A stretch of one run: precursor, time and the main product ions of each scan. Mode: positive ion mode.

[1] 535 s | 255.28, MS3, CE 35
226.1829/5
246.2766/100

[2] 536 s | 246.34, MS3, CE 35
129.0575/100
130.0164/11
182.1535/12
219.2263/8
224.3039/16
226.2059/73
228.8228/24
231.1099/43
237.2131/52
237.8900/15

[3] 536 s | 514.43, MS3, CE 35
205.1286/21
239.1806/27
240.1995/18
257.3212/22
258.1035/14
351.0698/19
368.1809/100
369.0847/11
386.2932/60
496.6049/13

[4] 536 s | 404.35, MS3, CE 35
222.2143/7
240.2498/19
241.0776/9
257.2180/28
258.2121/88
259.1953/80
276.1483/79
368.3862/11
386.2248/78
387.3236/100

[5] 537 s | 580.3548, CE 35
231.0439/12
248.2644/8
266.1897/27
284.1451/29
297.3147/10
394.3810/9
412.4011/14
416.3209/22
452.3539/10
562.4271/100

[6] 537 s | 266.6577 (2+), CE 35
258.1995/100
386.2772/3
387.3614/3
404.3505/3

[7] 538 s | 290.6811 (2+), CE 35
281.8182/100

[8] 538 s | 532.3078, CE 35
240.1047/9
258.1649/9
276.2289/11
368.1697/14
386.2495/55
387.2503/42
404.3383/69
497.1743/11
514.3815/100
515.3571/11

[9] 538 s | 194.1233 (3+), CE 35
146.9820/4
188.4019/7
203.5977/3
217.7192/6
226.5462/7
246.3048/56
255.2781/100

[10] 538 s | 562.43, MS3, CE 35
231.1518/19
248.1744/28
266.1319/100
279.2758/14
284.2063/61
394.3586/34
416.3253/84
434.4009/27
544.4880/41
545.4943/9

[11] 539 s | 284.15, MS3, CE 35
128.9754/7
146.9388/4
155.9211/4
248.2015/12
266.2892/100

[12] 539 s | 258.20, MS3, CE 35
83.9594/39
129.0375/22
130.0065/26
147.0921/41
222.2236/6
226.5517/6
231.6255/21
240.1727/100
241.0856/30
249.5916/100

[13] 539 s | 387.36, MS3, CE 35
212.0451/24
223.0746/22
240.0591/67
258.3495/22
259.2521/26
276.1708/100
325.2072/21
341.3387/41
367.4590/11
369.3039/76

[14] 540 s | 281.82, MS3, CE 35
129.0772/16
169.0753/5
197.7482/3
231.2047/5
246.2231/100
264.3963/3
266.2712/11
272.6699/4

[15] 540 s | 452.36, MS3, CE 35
146.9911/6
156.0520/28
248.4116/5
279.2838/14
284.3461/100
297.2611/64
417.4784/5

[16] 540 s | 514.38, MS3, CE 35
222.1032/19
239.2999/25
240.3052/23
257.0486/11
258.1470/11
368.3572/100
369.1854/31
386.2104/80
479.3337/17
497.4295/37

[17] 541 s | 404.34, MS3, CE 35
222.3523/5
240.2296/24
241.0954/6
257.1308/8
258.2072/90
259.0464/37
276.1181/60
324.4903/5
386.3111/100
387.2814/86

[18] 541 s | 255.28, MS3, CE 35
129.1127/3
246.2789/100

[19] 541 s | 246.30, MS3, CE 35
84.0076/5
98.9948/5
129.0843/100
130.0715/8
182.0727/4
226.1875/81
228.6873/21
231.1469/30
232.2391/4
237.4760/55

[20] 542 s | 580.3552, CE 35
231.2686/11
266.2008/32
284.2585/29
297.2667/9
394.4297/9
412.3580/16
416.2776/27
434.4424/10
452.4827/9
562.4796/100

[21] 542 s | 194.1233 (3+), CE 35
147.0828/5
188.3982/7
217.6102/7
226.5014/6
246.2927/57
255.2883/100

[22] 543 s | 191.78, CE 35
119.1494/28
132.0247/33
150.0265/95
151.1189/25
155.9396/100
164.0791/34
168.9108/37
169.9560/51
174.1586/55
176.8661/32

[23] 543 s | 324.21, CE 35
212.1355/4
266.7534/6
268.1334/100
307.2616/3
315.3126/91
316.2437/5

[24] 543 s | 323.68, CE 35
258.2115/4
266.8043/4
268.1591/100
297.7551/4
315.3029/91

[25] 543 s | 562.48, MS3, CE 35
231.1272/30
248.1086/14
266.2299/100
279.1133/11
284.0919/26
394.3358/59
398.4462/12
416.3676/99
434.3636/25
544.4042/46

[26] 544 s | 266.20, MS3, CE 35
129.0387/27
138.0103/3
231.1937/7
248.1118/100

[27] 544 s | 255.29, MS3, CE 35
246.2876/100

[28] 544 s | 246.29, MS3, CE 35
98.8836/10
128.9851/100
129.9617/12
224.3012/18
226.2280/47
227.3179/8
228.7467/12
231.1799/35
232.1163/7
237.4803/48

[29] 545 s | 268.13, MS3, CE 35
212.0401/100
252.0809/7

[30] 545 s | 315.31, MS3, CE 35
129.1146/4
258.2070/8
288.6403/6
297.8749/28
306.6355/100
307.2990/24

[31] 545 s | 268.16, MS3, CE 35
212.1367/100
252.1871/6

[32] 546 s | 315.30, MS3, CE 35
129.1208/3
240.2753/4
258.2302/10
298.0037/12
306.6783/100
307.3817/17

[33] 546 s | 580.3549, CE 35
231.1295/14
266.2167/29
284.3000/33
297.1612/6
394.4246/12
412.3351/14
416.3029/19
452.3770/14
545.6320/7
562.4617/100

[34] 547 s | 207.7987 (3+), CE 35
129.1681/19
151.0655/49
180.6627/28
189.4930/78
198.4373/100
199.1235/20
201.4696/31
267.2140/20
284.0143/39
285.2620/50

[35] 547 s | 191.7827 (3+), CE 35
145.7664/16
150.0769/27
156.1025/24
164.0156/13
173.1970/51
174.0377/16
182.1203/26
183.0081/69
243.8237/11
250.8538/100

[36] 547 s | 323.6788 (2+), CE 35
212.1235/3
266.6802/4
268.1441/100
306.7734/16
315.2802/86
500.2873/3
501.3106/5
514.4885/6
518.3264/7

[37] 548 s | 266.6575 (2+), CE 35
258.2762/100
386.3053/4
404.3667/3

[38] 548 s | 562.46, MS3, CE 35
204.2186/4
231.2282/15
248.2684/39
266.2134/100
284.2802/37
289.8979/12
394.3186/35
416.3401/86
434.5222/10
544.4634/15

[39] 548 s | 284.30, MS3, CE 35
129.0645/5
156.0648/5
248.0867/23
266.2331/100

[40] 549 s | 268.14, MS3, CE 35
212.0618/100
252.2344/11

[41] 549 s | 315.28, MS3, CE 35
258.1066/8
283.9040/3
297.9410/18
306.6530/100
307.4241/11

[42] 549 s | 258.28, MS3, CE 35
83.9963/22
129.0548/13
130.0530/17
147.0701/28
231.5126/22
232.1743/9
240.2016/100
241.2414/7
249.6096/65
250.2198/15

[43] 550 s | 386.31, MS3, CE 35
160.9662/3
213.2740/4
240.0876/85
257.3210/13
351.3522/10
352.8704/4
368.3391/100
369.2748/12

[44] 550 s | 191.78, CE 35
130.9756/72
150.1372/18
151.0754/38
155.8841/80
170.8074/41
173.1150/11
183.1096/100

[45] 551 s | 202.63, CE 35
194.0918/100

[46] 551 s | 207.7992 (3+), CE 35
133.0295/14
150.9861/19
180.4853/10
189.6626/37
198.4304/100
199.2130/20
201.4287/20
249.1711/12
267.2418/9
285.2805/29

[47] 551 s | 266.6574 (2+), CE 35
258.2828/100
386.2627/3
387.3434/3
404.2805/4

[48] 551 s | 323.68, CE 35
266.7794/5
268.1801/100
307.2892/4

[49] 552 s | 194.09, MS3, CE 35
83.9642/100
101.0471/6
129.0995/14
130.0695/18
147.0116/24
153.6038/10
162.4857/14
176.2907/58
185.1935/42

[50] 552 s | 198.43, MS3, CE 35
110.0732/13
128.9724/20
130.2345/20
146.9698/20
148.0456/13
155.8902/19
176.0409/17
183.9770/14
189.5913/100
190.2048/85

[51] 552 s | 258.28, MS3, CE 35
83.8666/16
129.0507/17
130.0849/19
147.0670/24
217.8043/7
221.9986/9
231.4978/19
240.2681/100
249.5900/49
250.2067/6

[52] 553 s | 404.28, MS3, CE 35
129.0703/4
239.5945/11
257.1791/5
258.4334/29
259.2211/15
276.2719/4
306.9324/6
386.4071/100
387.3862/43

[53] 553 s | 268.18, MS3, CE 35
212.0766/100
252.1870/7

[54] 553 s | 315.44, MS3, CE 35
258.2552/8
283.6237/5
284.3173/4
297.8887/13
306.6643/100
307.2958/17

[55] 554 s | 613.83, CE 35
307.3099/90
460.4995/26
526.2006/22
564.3821/22
568.1271/34
589.5250/55
590.1995/100
591.1982/42
595.4646/76
601.0264/25

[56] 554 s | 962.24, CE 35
281.2494/31
381.3044/35
484.2768/26
518.5161/29
617.5128/59
876.5432/23
944.7439/100

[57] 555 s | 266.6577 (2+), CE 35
258.2819/100
404.3678/4

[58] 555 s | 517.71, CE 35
368.9190/31
428.1003/22
457.9633/40
473.2358/100
483.2343/36
494.9882/77
500.2088/75
501.1995/33
502.0364/90
504.0430/21

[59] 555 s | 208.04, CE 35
134.0086/7
152.0254/29
162.1492/13
166.8646/22
179.9444/13
181.1899/9
190.1542/54
193.2374/15
195.8339/11
198.8240/100

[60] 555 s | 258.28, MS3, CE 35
83.9528/26
128.9945/15
129.9087/23
147.0844/26
217.7785/7
231.5188/22
240.2102/100
241.2266/8
249.5695/91
250.2060/21

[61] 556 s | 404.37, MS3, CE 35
239.7275/12
240.6136/6
241.2253/3
258.1159/34
259.1626/4
276.2714/17
368.3622/8
370.3019/5
386.2905/100
387.2018/82

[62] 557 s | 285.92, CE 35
146.9724/17
231.1763/12
248.0860/12
251.3051/100
253.9897/57
260.1777/10
267.0457/26
268.1701/17
274.9274/19
276.8145/87

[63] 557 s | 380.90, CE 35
146.9914/14
226.2687/4
243.1750/4
251.2881/32
284.2111/6
302.9592/6
311.8156/100
363.7491/5
365.4123/14
369.4141/17

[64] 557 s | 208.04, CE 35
83.9924/7
134.1669/5
150.9367/13
151.8446/13
166.9347/22
180.9936/7
190.0659/34
198.7909/100
201.7698/18
205.1873/5

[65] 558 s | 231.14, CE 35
84.0797/22
85.0095/8
129.1065/68
129.9998/31
141.0627/13
147.0338/44
169.1334/21
186.1331/100
205.0845/37
223.2204/17

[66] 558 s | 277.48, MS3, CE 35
234.6806/6
245.1348/5
251.3388/18
259.6654/11
260.4285/6
265.8779/7
268.3043/73
269.2412/3
270.4534/100
273.2242/5

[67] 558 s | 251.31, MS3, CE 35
73.0207/6
193.9373/6
195.0026/5
221.6394/33
231.1151/100
232.1132/17
236.2652/7
237.1772/9
242.0941/6
242.7915/13

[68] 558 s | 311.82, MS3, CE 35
147.0993/31
183.1006/59
211.1172/45
280.9882/18
284.2046/66
285.1094/11
289.0343/9
294.2413/28
294.8941/26
303.4087/100

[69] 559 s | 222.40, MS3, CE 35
83.9824/10
129.0545/14
140.0687/14
168.8632/51
186.1790/16
190.6283/10
194.1314/16
199.6622/7
204.8880/23
213.4437/100

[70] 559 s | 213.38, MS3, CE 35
84.0107/4
129.0137/22
129.8212/5
150.8886/4
169.0431/6
185.9803/14
190.6265/9
204.2450/11
205.1724/100

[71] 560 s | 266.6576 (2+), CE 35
258.2197/100
386.2302/4
387.3590/4

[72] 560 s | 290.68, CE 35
281.7886/100

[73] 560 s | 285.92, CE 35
147.0066/4
229.8374/6
231.1497/5
251.2963/32
253.9971/29
267.1908/4
268.2018/5
270.3226/8
274.6969/8
277.2966/100

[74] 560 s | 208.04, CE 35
133.0885/35
134.1427/23
148.0310/51
148.8933/48
152.0046/67
153.1363/25
180.0022/100
181.1432/64
190.8929/48
192.1637/61

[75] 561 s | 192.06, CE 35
135.9975/14
146.0807/37
149.8116/22
151.0088/29
156.1297/100
160.9363/22
164.0541/13
174.1950/41
180.0335/34
183.2082/66

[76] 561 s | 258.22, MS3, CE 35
83.9271/27
128.9989/23
130.0856/23
147.0815/37
217.6385/9
222.1069/10
231.6840/26
240.0993/100
241.1615/6
249.5405/74

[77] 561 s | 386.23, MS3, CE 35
130.1532/7
222.1973/4
239.9858/71
241.2656/10
258.1830/29
341.3232/8
368.3070/100
369.3045/10
370.4240/7

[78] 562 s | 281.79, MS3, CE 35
129.1405/23
140.9673/5
168.9869/6
189.1107/3
197.6764/4
246.2198/100
246.8214/10
264.2439/6
266.2563/11
272.8191/16

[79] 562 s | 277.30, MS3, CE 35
251.2951/10
260.2981/3
267.9615/17
268.7156/14
270.3085/100
270.9503/3

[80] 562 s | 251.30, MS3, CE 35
194.1034/9
212.3688/6
221.7605/11
231.2079/100
232.3033/16
236.2057/6
241.5965/3
242.5277/8

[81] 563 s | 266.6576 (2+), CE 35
258.2224/100
386.2076/4
404.3326/5

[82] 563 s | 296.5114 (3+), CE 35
147.0008/9
279.3645/16
285.2369/47
291.0134/100
311.8451/41
353.7989/17
362.6915/13
371.7148/16
380.2965/33
380.9555/10

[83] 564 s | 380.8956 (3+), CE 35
251.1720/17
311.8200/100
365.4472/15
369.4867/33
371.4683/19
429.5751/20
489.1103/86
507.1137/22
519.4260/49
622.4813/19

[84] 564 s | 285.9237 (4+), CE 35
234.6294/19
251.3017/34
254.0074/35
274.8428/11
277.2692/100
311.7637/38
326.4254/42
332.4264/14
338.3837/33
382.3465/10

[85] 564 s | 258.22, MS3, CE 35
83.9568/28
129.0315/22
130.0019/25
147.0719/39
217.6381/4
225.9875/4
231.5478/32
240.1205/100
240.9632/15
249.5756/79

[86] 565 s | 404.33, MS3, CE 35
239.2354/8
240.1424/3
258.1717/5
259.3833/15
276.2229/10
386.2168/100
387.3187/76

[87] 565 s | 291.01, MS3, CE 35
129.8783/7
146.9331/20
216.1900/25
230.0177/8
249.1469/23
270.0915/15
275.6306/11
279.1633/100
279.7931/9
285.0874/45

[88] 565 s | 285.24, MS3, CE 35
249.2292/10
270.0479/44
275.7250/4
279.1962/100

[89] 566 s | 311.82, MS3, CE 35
130.0199/13
147.0715/30
182.9884/23
211.0232/27
238.8344/13
279.9768/21
284.2438/39
294.1788/37
303.0773/100
303.8188/35

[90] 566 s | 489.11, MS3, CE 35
157.0610/7
231.0943/100
232.2071/5
258.2632/4
382.3856/4
458.7361/9
459.6563/13
480.0129/59
480.7349/5

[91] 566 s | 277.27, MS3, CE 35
234.8340/3
251.4065/11
260.3176/5
266.5224/7
268.1366/30
269.0389/6
270.4046/100

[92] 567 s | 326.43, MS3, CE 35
191.5071/13
229.6910/100
231.0664/16
242.8022/17
246.4270/9
251.2054/71
254.1936/11
298.2309/52
298.8879/11
320.7527/8

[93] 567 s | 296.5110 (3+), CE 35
216.2139/10
249.1259/9
279.3227/16
285.3635/60
290.9470/100
311.9156/33
353.9682/23
362.8384/18
371.7121/24
380.4246/46

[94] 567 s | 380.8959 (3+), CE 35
251.1760/14
311.9021/100
369.4438/24
429.3630/12
488.9408/56
489.6105/24
498.1584/23
507.2501/21
519.4480/57
622.4708/22

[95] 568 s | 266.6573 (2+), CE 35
224.8914/4
258.1953/100
387.2870/3
404.3562/3

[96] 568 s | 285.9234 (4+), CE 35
234.6067/26
251.2992/41
254.0145/41
270.3032/16
277.3736/100
311.8768/45
326.4991/57
332.5433/24
338.4922/43
380.4281/14

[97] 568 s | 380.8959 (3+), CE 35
251.1671/17
311.8702/100
369.4779/28
429.5725/16
489.0906/65
498.0419/20
507.1839/16
519.4280/41
520.4490/15
622.4891/15

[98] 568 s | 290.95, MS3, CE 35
130.4153/3
147.0130/16
216.2018/24
249.1155/41
269.8335/29
276.0406/16
279.1776/100
284.9625/53

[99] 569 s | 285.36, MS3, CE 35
216.1681/3
233.0223/3
249.0742/8
270.0058/56
270.6183/4
279.2162/100

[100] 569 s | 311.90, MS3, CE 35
147.0370/32
183.1300/28
211.0854/29
231.1608/11
247.4720/12
266.1081/5
280.3346/5
284.1559/32
294.2898/44
303.2240/100

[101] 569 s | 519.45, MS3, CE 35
253.2260/8
322.4727/9
345.5365/6
364.5303/10
366.3165/8
475.5506/12
484.5434/28
491.5886/13
501.5056/100
502.3179/26

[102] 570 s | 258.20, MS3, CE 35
83.9835/29
129.1358/11
130.0252/17
147.0486/34
222.1082/3
231.6419/17
240.1592/100
241.2425/4
249.5928/67
250.3373/8

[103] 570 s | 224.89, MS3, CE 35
177.7020/5
181.1285/6
183.9231/100
201.6491/15

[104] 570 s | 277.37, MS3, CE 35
251.2168/12
260.1666/9
266.3061/4
268.4638/12
269.4027/5
270.2590/100
270.8873/7

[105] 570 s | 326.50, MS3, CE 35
166.2620/9
229.7508/99
230.6826/15
231.3591/29
251.2155/62
254.2518/28
260.2133/18
289.3522/11
298.1937/100
298.9174/23

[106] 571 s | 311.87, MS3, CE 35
146.9807/60
183.1119/59
211.1216/59
247.7387/18
280.1671/12
284.1445/64
285.1820/19
294.2512/46
303.1312/100
303.8279/53

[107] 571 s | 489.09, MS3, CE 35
231.1725/100
460.0710/15
480.2524/61
481.0008/41

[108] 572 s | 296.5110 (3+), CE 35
147.0684/12
249.2186/10
279.3281/20
285.2944/60
290.9427/100
311.8747/38
353.9624/23
362.6668/15
371.9410/21
380.4836/46

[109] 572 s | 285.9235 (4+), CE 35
234.6172/23
251.2758/46
254.0743/48
277.2436/100
277.9151/17
311.8511/60
326.4060/50
332.5302/18
338.4333/58
380.4976/16

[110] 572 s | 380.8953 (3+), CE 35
251.2867/19
311.8527/100
369.3920/17
429.5407/17
489.0810/72
498.1300/19
507.1771/19
519.4207/48
520.4423/15
622.4673/18

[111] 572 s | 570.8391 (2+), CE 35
488.9349/100
489.5619/43
498.2051/39
519.4694/16
561.9910/70
562.6884/68
622.4606/16
729.6533/16
857.6729/67
858.8130/36

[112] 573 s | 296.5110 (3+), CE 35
146.9743/5
279.4855/5
285.2535/28
290.9669/100
311.9242/15
353.9373/13
362.6221/7
371.6511/9
380.2825/14
381.0292/7

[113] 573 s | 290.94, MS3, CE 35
130.0131/4
147.0007/9
216.1693/17
249.2395/27
254.0270/13
270.0646/33
276.0042/24
279.3072/100
285.2248/27

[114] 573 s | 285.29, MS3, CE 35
230.1472/4
249.1138/6
270.0417/44
276.1111/9
279.2627/100

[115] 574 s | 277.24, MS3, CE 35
234.6288/13
251.2834/8
260.3305/5
266.3780/5
268.3731/11
270.3100/100
270.9401/6

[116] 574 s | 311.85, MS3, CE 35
146.9607/30
183.1193/17
211.1235/23
247.4430/20
268.7704/18
280.4473/20
284.1158/32
294.3322/86
303.1308/100
303.8090/22

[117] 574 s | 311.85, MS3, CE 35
129.9649/14
147.0280/25
183.1245/29
211.0283/38
248.2417/14
266.2429/29
280.3383/25
284.0785/40
294.3822/26
303.2053/100

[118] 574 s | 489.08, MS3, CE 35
231.1908/87
232.2106/17
398.6444/4
410.8506/6
433.2035/3
442.3185/3
459.3858/4
460.2200/16
480.3586/100
481.2099/7

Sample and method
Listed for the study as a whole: food metagenome, blank sample
Mass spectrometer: LTQ-FT (Thermo Fisher Scientific)
Sample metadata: organism: food metagenome; food: Cheeses (processed)
Data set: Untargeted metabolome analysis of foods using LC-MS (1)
